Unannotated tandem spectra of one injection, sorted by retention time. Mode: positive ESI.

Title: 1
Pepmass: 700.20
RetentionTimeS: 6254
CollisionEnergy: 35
productMz: [206.89,250.89,266.94,281.01,284.79,296.97,341.15,355.07,370.95,407.34,429.11,445.05,572.54,596.30,611.46,614.30,631.74,650.29,664.16,668.19,681.49,682.54]
h: [8,13,29,16,5,11,4,100,52,5,26,10,4,4,6,5,6,20,4,9,13,8]

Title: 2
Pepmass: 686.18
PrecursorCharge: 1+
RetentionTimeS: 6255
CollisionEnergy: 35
productMz: [222.81,249.08,250.90,267.06,269.10,281.14,296.85,355.13,371.04,372.36,414.68,429.05,444.75,595.30,618.33,619.45,627.55,636.52,639.74,641.89,667.59,668.57]
h: [5,3,23,31,4,5,4,100,93,5,4,15,9,6,8,5,6,7,5,5,12,8]

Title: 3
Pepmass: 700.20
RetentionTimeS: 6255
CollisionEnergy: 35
productMz: [222.83,250.96,265.16,267.01,268.88,281.16,285.01,298.74,338.83,355.02,370.99,429.07,446.92,525.47,614.18,632.15,641.41,650.18,663.66,681.46,682.22,682.86]
h: [6,14,6,36,4,19,6,4,5,100,71,23,4,4,6,6,4,7,5,22,7,8]

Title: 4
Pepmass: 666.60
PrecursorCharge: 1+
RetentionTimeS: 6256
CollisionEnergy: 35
productMz: [310.21,313.22,315.03,320.77,461.21,501.54,551.56,577.37,580.21,587.43,601.19,601.81,604.99,608.61,618.37,619.21,622.65,623.51,636.77,637.58,650.21,651.27]
h: [40,15,10,9,9,10,10,13,17,12,55,10,11,24,10,100,46,9,29,19,17,24]

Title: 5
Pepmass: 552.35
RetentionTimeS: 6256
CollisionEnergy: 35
productMz: [224.77,239.22,249.25,295.24,296.28,299.46,318.27,320.86,355.16,411.17,451.36,463.33,479.38,492.30,496.25,503.42,507.42,515.86,521.16,533.55,534.53,535.44]
h: [14,9,9,24,14,16,10,11,11,9,10,17,10,13,16,37,15,20,72,61,100,25]

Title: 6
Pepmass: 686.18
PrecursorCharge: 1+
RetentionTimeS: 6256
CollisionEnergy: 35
productMz: [250.88,267.03,268.02,281.24,297.07,340.21,354.97,356.07,370.83,371.97,429.90,443.02,561.09,605.58,619.35,637.24,640.37,651.25,655.39,668.67,669.47,670.13]
h: [17,36,7,10,7,8,76,100,64,60,11,7,8,13,16,22,7,7,7,33,22,11]

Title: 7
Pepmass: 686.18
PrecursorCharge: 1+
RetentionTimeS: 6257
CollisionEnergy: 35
productMz: [222.97,250.97,266.94,268.94,281.00,339.19,355.08,370.94,372.26,372.98,385.02,429.06,445.03,446.49,618.42,627.57,636.34,637.16,649.49,655.10,667.41,668.33]
h: [9,16,25,6,9,4,100,80,5,3,4,18,6,4,5,6,4,3,3,3,7,7]

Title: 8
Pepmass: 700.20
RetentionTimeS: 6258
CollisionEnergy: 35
productMz: [206.74,223.38,249.01,250.95,265.21,267.02,281.07,296.93,345.27,355.09,370.92,428.95,446.70,491.48,551.30,572.36,614.20,650.42,653.44,672.57,681.50,682.53]
h: [5,3,4,10,5,36,11,9,4,100,41,22,5,4,4,3,4,7,3,3,11,10]

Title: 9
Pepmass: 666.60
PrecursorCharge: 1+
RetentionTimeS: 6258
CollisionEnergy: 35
productMz: [243.05,269.01,283.14,310.42,311.37,381.81,531.54,541.39,555.18,587.69,591.26,601.28,605.00,618.25,619.16,622.57,623.30,633.49,636.51,637.45,650.41,651.49]
h: [11,17,25,63,16,13,16,14,14,27,23,100,11,14,74,49,18,23,12,57,75,24]

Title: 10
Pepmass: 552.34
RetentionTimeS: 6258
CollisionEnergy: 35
productMz: [169.01,189.19,281.63,283.21,295.37,298.17,469.33,478.00,485.23,492.41,494.78,496.20,503.21,505.15,507.18,515.28,516.88,520.92,521.57,533.62,534.51,535.40]
h: [21,13,14,15,16,24,12,11,22,14,15,27,55,15,62,15,13,56,14,50,100,54]

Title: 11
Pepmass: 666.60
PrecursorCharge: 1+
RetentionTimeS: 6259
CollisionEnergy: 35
productMz: [283.09,311.50,422.59,455.56,465.49,482.31,547.47,554.15,568.91,574.58,575.21,580.26,585.32,599.37,603.40,608.51,609.36,617.44,621.24,635.60,648.20,649.01]
h: [12,81,14,11,20,18,13,28,14,15,12,21,20,94,48,12,14,100,17,67,48,33]

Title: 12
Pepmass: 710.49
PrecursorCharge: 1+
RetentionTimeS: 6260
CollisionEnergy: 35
productMz: [623.24,660.32,661.33,664.28,665.46,679.29,692.51]
h: [20,2,8,9,6,100,4]

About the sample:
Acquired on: LTQ-FT (Thermo Fisher Scientific)
Sample: blank or medium control
Dataset: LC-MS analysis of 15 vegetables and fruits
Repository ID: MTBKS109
